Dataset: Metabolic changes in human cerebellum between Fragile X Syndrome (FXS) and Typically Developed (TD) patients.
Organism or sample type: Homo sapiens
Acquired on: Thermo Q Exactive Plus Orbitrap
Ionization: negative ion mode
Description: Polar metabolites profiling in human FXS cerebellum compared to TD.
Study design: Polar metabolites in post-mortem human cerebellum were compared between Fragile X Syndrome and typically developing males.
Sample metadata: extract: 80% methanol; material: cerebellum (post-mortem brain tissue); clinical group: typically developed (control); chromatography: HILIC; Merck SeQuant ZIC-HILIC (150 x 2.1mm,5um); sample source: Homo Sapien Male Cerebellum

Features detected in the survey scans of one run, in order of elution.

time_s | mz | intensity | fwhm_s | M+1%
553 | 230.114 | 6.9e4 | 10 | -
553 | 136.051 | 3.2e4 | 13 | -
553 | 202.890 | 2.5e4 | 19 | -
553 | 182.854 | 2.5e4 | 26 | -
553 | 261.038 | 5.4e4 | 11 | 5
554 | 156.920 | 4.2e4 | 31 | -
554 | 136.918 | 3.9e4 | 40 | -
554 | 247.094 | 3.3e4 | 13 | -
554 | 323.029 | 3.2e4 | 11 | -
554 | 168.910 | 3.0e4 | 20 | -
554 | 194.876 | 2.8e4 | 25 | -
554 | 130.040 | 2.6e4 | 10 | -
554 | 144.066 | 2.1e4 | 21 | -
554 | 488.104 | 2.1e4 | 10 | 13
554 | 218.864 | 2.0e4 | 13 | -
556 | 129.018 | 9.8e4 | 25 | -
556 | 99.007 | 6.0e4 | 15 | -
556 | 138.909 | 4.5e4 | 40 | -
556 | 244.906 | 3.0e4 | 15 | -
556 | 126.055 | 2.5e4 | 41 | -
556 | 216.944 | 2.3e4 | 9 | -
557 | 128.034 | 9.5e4 | 6 | -
557 | 134.912 | 5.1e4 | 40 | -
557 | 122.966 | 4.0e4 | 40 | -
557 | 183.102 | 2.6e4 | 26 | -
559 | 129.055 | 1.7e5 | 88 | -
559 | 606.075 | 1.3e5 | 12 | 19
559 | 204.913 | 4.6e4 | 31 | -
559 | 243.099 | 4.3e4 | 11 | -
559 | 206.046 | 3.7e4 | 40 | -
559 | 144.915 | 2.7e4 | 25 | -
559 | 164.863 | 2.7e4 | 28 | -
559 | 182.931 | 2.5e4 | 29 | -
559 | 137.023 | 2.1e4 | 31 | -
560 | 100.984 | 1.7e5 | 91 | -
560 | 190.858 | 4.7e4 | 34 | -
560 | 116.931 | 4.1e4 | 29 | -
560 | 94.925 | 2.9e4 | 44 | -
560 | 97.039 | 2.6e4 | 26 | -
560 | 230.851 | 2.5e4 | 10 | -
560 | 313.958 | 2.0e4 | 11 | -
560 | 167.071 | 2.0e4 | 7 | -
560 | 258.038 | 1.7e5 | 10 | 8
562 | 107.035 | 1.7e5 | 6 | -
562 | 200.895 | 5.8e4 | 37 | -
562 | 148.051 | 5.7e4 | 6 | -
562 | 163.061 | 5.0e4 | 6 | -
562 | 130.040 | 4.9e4 | 4 | -
562 | 216.869 | 4.7e4 | 26 | -
562 | 122.035 | 4.0e4 | 6 | -
562 | 240.888 | 3.9e4 | 29 | -
562 | 82.028 | 3.9e4 | 7 | -
562 | 280.021 | 3.3e4 | 10 | -
562 | 166.956 | 3.2e4 | 23 | -
562 | 618.086 | 3.1e4 | 11 | 29
562 | 188.939 | 2.8e4 | 23 | -
562 | 182.864 | 2.8e4 | 29 | -
562 | 214.898 | 2.8e4 | 21 | -
562 | 111.055 | 2.7e4 | 7 | -
562 | 613.141 | 2.7e4 | 9 | -
562 | 253.050 | 2.6e4 | 9 | -
562 | 171.006 | 2.5e4 | 6 | -
562 | 138.940 | 2.4e4 | 28 | -
563 | 92.928 | 1.5e5 | 26 | -
563 | 116.923 | 3.6e4 | 10 | -
563 | 220.887 | 2.1e4 | 27 | -
565 | 260.089 | 4.3e4 | 32 | -
565 | 162.959 | 4.1e4 | 25 | -
565 | 256.862 | 3.4e4 | 23 | -
565 | 151.039 | 2.8e4 | 58 | -
565 | 228.932 | 2.6e4 | 18 | -
567 | 199.001 | 3.6e4 | 12 | -
569 | 78.958 | 1.7e5 | 7 | -
569 | 202.119 | 4.3e4 | 10 | -
569 | 250.947 | 3.8e4 | 13 | -
569 | 239.016 | 1.1e5 | 11 | 3
570 | 171.040 | 4.5e4 | 13 | -
570 | 279.930 | 3.5e4 | 13 | -
570 | 267.958 | 2.5e4 | 12 | -
570 | 275.125 | 2.0e4 | 8 | -
572 | 143.915 | 1.4e5 | 20 | -
572 | 201.986 | 8.2e4 | 10 | -
572 | 213.942 | 7.5e4 | 12 | -
572 | 120.056 | 4.8e4 | 19 | -
572 | 92.024 | 4.6e4 | 10 | -
572 | 116.923 | 4.0e4 | 13 | -
572 | 232.130 | 3.3e4 | 10 | -
572 | 113.034 | 2.9e4 | 18 | -
572 | 229.083 | 2.8e4 | 10 | -
572 | 108.019 | 2.5e4 | 9 | -
572 | 261.029 | 2.4e4 | 9 | -
572 | 151.075 | 2.2e4 | 7 | -
572 | 183.138 | 2.1e4 | 23 | -
572 | 114.055 | 2.0e4 | 12 | -
572 | 156.066 | 2.0e4 | 15 | -
572 | 201.113 | 2.0e4 | 32 | -
573 | 92.928 | 1.5e5 | 10 | -
573 | 132.056 | 8.9e4 | 9 | -
573 | 161.993 | 8.9e4 | 12 | -
573 | 303.013 | 7.8e4 | 6 | -
573 | 281.031 | 6.0e4 | 9 | -
573 | 97.028 | 3.7e4 | 10 | -
573 | 217.960 | 3.5e4 | 12 | -
573 | 215.937 | 3.3e4 | 9 | -
573 | 257.922 | 3.2e4 | 9 | -
573 | 150.066 | 3.0e4 | 15 | -
573 | 137.035 | 2.9e4 | 35 | -
573 | 351.100 | 2.9e4 | 12 | -
573 | 223.994 | 2.6e4 | 9 | -
573 | 177.967 | 2.2e4 | 12 | -
573 | 180.003 | 2.0e4 | 6 | -
575 | 239.937 | 9.3e4 | 11 | -
575 | 245.114 | 4.7e4 | 12 | -
575 | 235.924 | 3.3e4 | 9 | -
575 | 336.951 | 2.3e4 | 7 | -
576 | 229.012 | 3.8e4 | 18 | -
576 | 135.894 | 3.8e4 | 50 | -
578 | 133.013 | 1.1e5 | 6 | -
579 | 99.044 | 2.6e4 | 15 | -
581 | 196.902 | 6.2e4 | 60 | -
581 | 103.002 | 5.3e4 | 12 | -
581 | 113.034 | 2.6e4 | 15 | -
581 | 357.948 | 2.2e4 | 10 | -
581 | 172.894 | 2.0e4 | 7 | -
581 | 259.971 | 4.0e4 | 10 | -
581 | 342.057 | 2.2e4 | 9 | -
582 | 242.052 | 1.7e5 | 10 | -
582 | 116.923 | 5.3e4 | 7 | -
582 | 201.051 | 5.2e4 | 12 | -
582 | 116.932 | 4.1e4 | 25 | -
582 | 218.974 | 3.4e4 | 9 | -
582 | 355.042 | 3.2e4 | 6 | -
582 | 193.035 | 3.2e4 | 10 | -
582 | 322.946 | 3.0e4 | 10 | -
582 | 241.030 | 2.8e4 | 12 | -
582 | 261.979 | 3.4e4 | 13 | -
582 | 236.971 | 3.3e4 | 12 | -
582 | 262.964 | 2.2e4 | 10 | -
584 | 219.062 | 1.2e5 | 12 | -
584 | 192.911 | 8.7e4 | 53 | -
584 | 280.986 | 5.8e4 | 10 | -
584 | 233.078 | 5.4e4 | 20 | -
584 | 274.969 | 3.5e4 | 12 | -
584 | 209.030 | 3.4e4 | 6 | -
584 | 288.132 | 3.4e4 | 9 | -
584 | 133.006 | 3.2e4 | 9 | -
584 | 318.988 | 3.1e4 | 8 | -
584 | 91.029 | 3.1e4 | 13 | -
584 | 182.988 | 2.9e4 | 73 | -
584 | 141.055 | 2.4e4 | 23 | -
584 | 321.947 | 2.2e4 | 13 | -
584 | 318.948 | 2.1e4 | 15 | -
584 | 228.944 | 2.0e4 | 17 | -
584 | 453.019 | 2.0e4 | 9 | -
585 | 276.987 | 1.6e5 | 9 | -
585 | 201.037 | 1.3e5 | 13 | -
585 | 191.019 | 1.3e5 | 16 | -
585 | 234.976 | 1.1e5 | 13 | -
585 | 145.050 | 8.8e4 | 23 | -
585 | 246.073 | 6.9e4 | 10 | -
585 | 215.032 | 6.6e4 | 13 | -
585 | 130.050 | 6.0e4 | 17 | -
585 | 296.966 | 5.1e4 | 15 | -
585 | 263.039 | 5.0e4 | 10 | -
585 | 231.135 | 4.9e4 | 10 | -
585 | 237.989 | 4.7e4 | 13 | -
585 | 125.023 | 4.5e4 | 12 | -
585 | 314.989 | 4.4e4 | 10 | -
585 | 487.000 | 3.4e4 | 7 | 14
585 | 354.935 | 3.3e4 | 15 | -
585 | 143.034 | 3.1e4 | 9 | -
585 | 320.075 | 3.1e4 | 9 | -
585 | 93.000 | 3.0e4 | 79 | -
585 | 252.986 | 3.0e4 | 15 | -
585 | 415.040 | 2.7e4 | 6 | -
585 | 219.036 | 2.5e4 | 6 | -
585 | 110.975 | 2.5e4 | 9 | -
585 | 290.945 | 2.4e4 | 16 | -
585 | 336.971 | 2.1e4 | 15 | -
585 | 260.971 | 2.1e4 | 7 | -
585 | 228.062 | 2.0e4 | 10 | -
585 | 415.029 | 3.5e4 | 12 | -
585 | 234.985 | 3.5e4 | 10 | -
585 | 334.948 | 3.3e4 | 15 | -
585 | 484.999 | 2.3e4 | 10 | -
586 | 135.029 | 1.8e5 | 13 | -
586 | 115.039 | 1.6e5 | 82 | -
586 | 170.996 | 1.2e5 | 13 | -
586 | 225.061 | 8.7e4 | 11 | -
586 | 71.012 | 6.5e4 | 29 | -
586 | 182.996 | 4.8e4 | 12 | -
586 | 207.014 | 4.8e4 | 12 | -
586 | 163.061 | 3.3e4 | 9 | -
586 | 320.997 | 3.3e4 | 13 | -
586 | 324.947 | 3.2e4 | 13 | -
586 | 242.960 | 2.7e4 | 10 | -
586 | 418.974 | 2.7e4 | 12 | -
586 | 484.000 | 2.5e4 | 10 | -
586 | 126.030 | 2.4e4 | 16 | -
586 | 434.960 | 2.4e4 | 9 | -
